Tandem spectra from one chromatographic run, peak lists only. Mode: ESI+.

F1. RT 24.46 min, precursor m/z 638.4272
# peak_mz;Height
575.5122;9
581.2582;19
582.3082;100
583.2544;6
593.4870;21
620.4194;12

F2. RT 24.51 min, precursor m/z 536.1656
# peak_mz;Height
149.0450;66
167.0554;15
221.0840;11
223.0635;6
225.0433;10
239.0947;6
281.0514;75
299.0620;100
326.9659;9
341.0178;7
344.9764;34
359.0284;13
415.0367;13

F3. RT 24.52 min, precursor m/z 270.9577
# peak_mz;Height
158.1540;100
159.1491;19
252.2318;19
253.2321;5

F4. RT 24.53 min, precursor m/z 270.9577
# peak_mz;Height
158.1970;10
159.0935;100
197.0810;5
211.0834;11
235.2583;9
253.3094;27
254.2326;4

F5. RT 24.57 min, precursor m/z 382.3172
# peak_mz;Height
103.0093;100
175.0272;58
337.2918;20
347.3926;5
364.2045;35
365.3284;9

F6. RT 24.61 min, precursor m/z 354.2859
# peak_mz;Height
103.0622;100
175.0544;68
266.9713;40
309.1454;8
336.2749;13
337.2216;36

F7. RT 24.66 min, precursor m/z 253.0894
# peak_mz;Height
100.0171;6
109.0337;4
111.1497;7
121.1539;6
125.1368;5
137.0112;6
151.0876;7
165.0651;7
169.0235;13
175.1162;6
179.1384;7
193.1302;15
195.0668;53
197.2262;10
207.1876;16
210.9822;91
217.2198;22
221.1900;5
225.1628;8
235.1487;100
235.9029;10

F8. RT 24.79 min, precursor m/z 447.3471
# peak_mz;Height
99.0850;17
141.0983;69
149.0328;8
289.1707;94
307.1270;39
384.2360;6
387.2487;4
389.2716;7
402.3563;6
429.4454;29
430.2747;12
431.1458;100

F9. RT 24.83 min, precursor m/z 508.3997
# peak_mz;Height
307.1310;37
445.2816;100
463.2839;37
490.3535;8

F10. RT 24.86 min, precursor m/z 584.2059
# peak_mz;Height
357.1031;4
371.0505;36
372.0682;27
373.0595;100
521.1297;26
539.3674;4
566.2440;4

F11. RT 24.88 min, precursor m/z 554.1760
# peak_mz;Height
227.2023;9
327.3493;10
371.1593;10
413.2477;7
424.3838;6
427.3487;6
431.1846;6
437.3076;9
449.4859;16
455.4258;8
463.4322;7
472.3017;6
473.4793;35
478.3852;7
481.3191;6
490.5518;11
491.4336;79
492.1733;7
494.2120;14
495.4342;6
496.5267;8
508.5032;41
509.4097;100
510.2240;15
519.5344;6
535.4884;18
536.3568;64
537.4471;66

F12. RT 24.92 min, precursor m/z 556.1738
# peak_mz;Height
184.2249;9
195.0106;11
237.1792;11
283.2963;9
297.2482;10
311.2133;12
327.2193;10
371.2892;10
409.3920;9
421.4225;10
451.4196;13
463.4733;9
468.4119;9
475.4631;46
479.3547;9
492.4758;16
493.4442;100
495.4319;27
496.4312;13
497.5339;11
509.3445;11
510.4737;21
511.4299;91
513.2967;12
521.6168;9
537.7189;50
538.5477;83
539.4747;67

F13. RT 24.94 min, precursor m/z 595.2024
# peak_mz;Height
184.1107;55
185.0149;8
195.0598;12
213.0526;7
389.2021;8
401.2231;8
411.3254;8
465.2610;7
466.2542;13
488.1309;9
496.4789;12
497.4786;13
504.4510;10
513.3368;8
519.3480;11
521.3689;12
531.6306;8
532.4565;15
535.5215;16
537.3680;21
539.2650;25
549.5870;16
550.4865;31
551.4293;14
576.6210;14
577.5048;100
578.3821;29
586.4108;15

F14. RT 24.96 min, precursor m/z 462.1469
# peak_mz;Height
399.3145;8
417.2526;6
443.4879;5
445.1732;100

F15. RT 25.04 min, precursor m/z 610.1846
# peak_mz;Height
149.0450;16
221.0844;27
239.0951;13
266.9990;4
281.0514;15
285.0100;30
299.0621;21
344.9765;5
355.0701;100
400.9850;12
415.0369;10
418.9958;7

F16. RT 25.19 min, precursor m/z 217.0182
# peak_mz;Height
87.0929;4
111.0390;8
115.0185;5
133.0482;9
147.1877;9
154.9951;53
157.1270;39
157.9848;6
173.1089;68
175.0569;16
176.0029;77
185.1465;5
199.0636;100

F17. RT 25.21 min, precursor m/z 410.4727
# peak_mz;Height
216.9676;100
329.2374;4
347.2533;4
350.2688;8
364.4028;5
365.2722;51
392.3688;33
393.2375;22

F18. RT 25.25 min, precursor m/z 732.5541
# peak_mz;Height
183.9714;100
674.4727;4
676.4844;5
687.4115;6
714.4473;12
715.6122;8
720.4004;4

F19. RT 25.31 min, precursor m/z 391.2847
# peak_mz;Height
113.0523;31
148.9835;87
167.0040;17
261.0248;20
279.1029;100
373.3265;9

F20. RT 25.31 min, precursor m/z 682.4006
# peak_mz;Height
353.1880;29
525.2169;7
581.2806;50
637.3422;100

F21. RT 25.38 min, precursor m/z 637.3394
# peak_mz;Height
165.0312;16
241.0624;8
297.1253;13
353.1879;100
525.1557;6
525.2227;25
581.2012;9
581.2847;89
637.3425;81

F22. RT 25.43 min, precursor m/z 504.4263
# peak_mz;Height
100.1123;7
174.1278;5
309.2791;100
403.2036;52
459.2655;21
461.2652;11

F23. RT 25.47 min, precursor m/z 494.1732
# peak_mz;Height
307.1046;5
364.2564;6
431.3042;29
434.2101;5
436.2778;7
445.1397;6
448.2003;9
449.2904;100
450.3299;4
475.4639;12
476.3235;34
477.2857;6

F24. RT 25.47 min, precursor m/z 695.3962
# peak_mz;Height
184.0732;10
217.0206;5
251.0010;6
268.0859;6
273.8804;5
306.9866;5
312.6997;6
353.1886;17
413.9535;5
581.2791;36
627.0267;5
637.3408;100

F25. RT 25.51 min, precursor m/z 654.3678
# peak_mz;Height
469.4491;7
513.2488;4
573.4744;10
578.4803;4
591.4872;27
594.3298;9
596.3406;5
598.2203;10
609.5259;21
619.5052;4
636.2673;19
637.3521;100
638.2612;4

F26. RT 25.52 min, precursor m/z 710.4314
# peak_mz;Height
100.1130;5
150.9970;4
249.0552;4
336.9540;6
353.1874;19
356.0295;6
443.0768;4
451.0567;5
581.2796;52
582.9288;5
637.3419;100
640.0652;4
697.4324;5

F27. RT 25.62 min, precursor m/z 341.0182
# peak_mz;Height
111.1168;11
113.0116;6
125.0925;9
137.0329;9
139.1340;6
173.0715;10
183.0454;7
201.0802;6
209.1438;9
211.1941;7
229.2697;11
241.2137;7
263.2959;8
267.2691;15
269.0242;8
277.0627;7
281.2175;47
282.9984;15
285.2676;43
295.2657;22
296.2715;20
299.2701;40
300.1122;7
305.2168;15
322.6514;32
323.3170;100
324.8897;98
326.0136;67

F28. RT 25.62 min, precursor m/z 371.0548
# peak_mz;Height
116.9682;15
195.0361;100
268.9501;8
310.9973;10
329.0079;11
353.0440;4
371.0551;6

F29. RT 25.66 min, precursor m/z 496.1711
# peak_mz;Height
184.0282;18
355.3166;9
415.3517;4
433.3715;16
438.3539;5
450.4548;7
451.4615;34
478.3243;100
479.3956;29

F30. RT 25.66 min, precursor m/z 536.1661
# peak_mz;Height
149.0450;59
167.0555;14
221.0845;12
223.0634;11
239.0949;5
281.0515;72
299.0621;100
326.9663;6
341.0178;10
344.9765;23
359.0288;17
415.0370;46

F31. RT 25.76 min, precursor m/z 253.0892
# peak_mz;Height
137.0529;5
168.9822;7
175.0460;7
179.2224;4
189.1424;5
193.0551;15
195.0045;53
197.1904;14
207.2065;13
211.0528;71
217.1879;20
235.1241;100
235.9192;7

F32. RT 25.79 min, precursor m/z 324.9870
# peak_mz;Height
137.1251;4
195.0845;5
227.0503;4
251.1176;5
259.2104;4
265.2084;15
267.3078;6
279.2015;9
280.1184;12
289.2376;17
293.2118;6
306.2751;12
307.2172;100
308.1498;5

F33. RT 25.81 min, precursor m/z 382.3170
# peak_mz;Height
103.0385;100
175.0491;61
322.2574;7
337.3136;33
364.2933;35
365.3522;16

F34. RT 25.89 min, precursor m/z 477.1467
# peak_mz;Height
123.1347;8
137.1143;7
164.9692;6
195.0228;8
229.1244;7
255.0948;9
271.1217;11
273.3123;9
307.2867;9
309.2008;8
337.2921;7
341.3077;6
393.4051;6
403.1929;24
404.4366;7
414.3053;25
415.4315;8
417.3203;23
418.7929;15
420.3522;8
432.3337;19
441.4955;9
458.4261;16
459.4230;100
460.3293;33
461.0102;6
468.0764;6
468.9490;7

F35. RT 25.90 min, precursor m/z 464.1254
# peak_mz;Height
92.9401;32
100.1123;100
171.1379;53
292.3029;44
310.3127;43
386.1376;36
453.4557;34

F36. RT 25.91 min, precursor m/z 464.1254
# peak_mz;Height
113.1205;4
334.2430;8
401.3212;12
404.2731;10
408.2255;4
419.3208;54
445.3693;15
446.2891;40
447.1158;100

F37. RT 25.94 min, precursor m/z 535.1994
# peak_mz;Height
139.1252;4
181.1317;5
183.0608;6
195.0197;9
269.1929;4
295.1767;6
341.1950;13
433.3014;6
435.3628;5
443.4926;5
449.4360;8
458.9890;14
461.0036;5
471.3274;6
472.4544;13
473.4572;12
475.4811;39
477.3017;15
478.2993;15
487.1568;7
488.4965;6
490.2536;18
491.1287;6
499.4897;13
516.4240;17
517.5226;100
518.3621;17
526.9420;13

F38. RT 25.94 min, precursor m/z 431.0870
# peak_mz;Height
98.9843;35
149.0450;26
151.0419;9
167.0555;7
208.9531;12
210.9505;7
311.2948;21
341.0183;12
342.0192;12
343.0159;60
359.0291;20
360.0293;20
361.0263;100
431.0870;24

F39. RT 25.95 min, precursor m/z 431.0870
# peak_mz;Height
311.2338;13
318.8655;5
320.9426;13
340.9482;20
341.9733;21
342.9561;100
415.0929;5

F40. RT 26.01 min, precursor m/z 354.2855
# peak_mz;Height
103.0078;100
175.0584;76
266.9835;19
309.1708;6
337.2214;34

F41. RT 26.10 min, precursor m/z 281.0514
# peak_mz;Height
104.9907;7
113.1536;4
121.1174;5
123.0711;6
137.1647;9
138.9657;5
151.1418;6
165.0547;4
183.0072;4
189.0510;4
193.2057;6
197.0635;5
203.1940;5
207.1637;9
211.1381;5
221.0605;29
223.0484;7
225.1582;4
235.1791;19
239.1410;8
245.1455;26
262.2823;6
263.1413;100
264.0456;15

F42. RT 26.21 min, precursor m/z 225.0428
# peak_mz;Height
113.1413;5
123.1647;13
141.0990;4
151.1695;4
165.1548;11
167.2019;6
179.1340;16
183.0403;42
197.2024;10
207.1189;83
208.0076;5
209.0991;100

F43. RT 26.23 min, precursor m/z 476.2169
# peak_mz;Height
355.0558;25
371.0636;100
413.1727;8
431.4178;6
458.3726;13
459.3139;18

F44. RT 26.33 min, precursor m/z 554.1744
# peak_mz;Height
199.0728;56
311.3038;100
327.2425;6
356.2552;5
412.2860;5
415.1879;7
431.2503;7
445.4943;6
449.1986;5
455.3152;5
463.4062;9
473.4673;10
491.3591;32
495.5235;6
496.4768;5
508.5806;11
509.5188;65
518.4965;5
519.4427;5
535.5004;15
536.3655;33
537.4770;21

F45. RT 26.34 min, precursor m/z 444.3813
# peak_mz;Height
100.1125;12
311.2946;100

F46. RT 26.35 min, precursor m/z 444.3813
# peak_mz;Height
123.0443;5
137.1652;5
149.0035;5
205.2611;8
249.2206;5
263.0617;6
270.9997;6
311.2628;91
327.0029;9
339.2281;8
341.1175;5
357.0018;5
363.2815;20
368.7038;5
370.2827;6
371.3207;6
381.3351;80
382.1960;7
384.1846;12
399.1850;100
400.6696;5
402.3229;5
403.1342;8
409.3286;7
426.3620;64
427.3040;21
428.1108;5
429.1670;28

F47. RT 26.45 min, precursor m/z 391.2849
# peak_mz;Height
113.0400;31
148.9511;90
166.9971;18
261.1469;24
279.1494;100
373.3393;10

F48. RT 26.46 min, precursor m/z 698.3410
# peak_mz;Height
329.0974;5
409.0570;6
541.1573;39
597.2194;100
653.2826;72
665.2215;4

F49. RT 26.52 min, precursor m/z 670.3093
# peak_mz;Height
505.1303;13
572.5452;8
607.4246;6
613.6021;9
614.3881;22
652.4923;14
653.3599;100

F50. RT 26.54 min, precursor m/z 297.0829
# peak_mz;Height
261.2019;11
279.1761;100
280.1892;5
281.0276;78

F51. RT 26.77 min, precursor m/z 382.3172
# peak_mz;Height
103.0363;100
175.0885;70
321.2235;5
322.2104;4
337.2807;27
364.2962;30
365.2220;11

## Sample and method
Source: Mus musculus
Instrument: LTQ Orbitrap Velos Pro
Preparation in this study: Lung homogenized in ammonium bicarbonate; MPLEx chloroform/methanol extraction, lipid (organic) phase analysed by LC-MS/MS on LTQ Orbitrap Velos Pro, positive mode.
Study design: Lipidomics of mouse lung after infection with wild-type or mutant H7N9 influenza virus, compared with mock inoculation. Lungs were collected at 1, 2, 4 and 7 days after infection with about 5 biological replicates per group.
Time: 7 days
Material: lung
Treatment: mock inoculation (PBS)
Method: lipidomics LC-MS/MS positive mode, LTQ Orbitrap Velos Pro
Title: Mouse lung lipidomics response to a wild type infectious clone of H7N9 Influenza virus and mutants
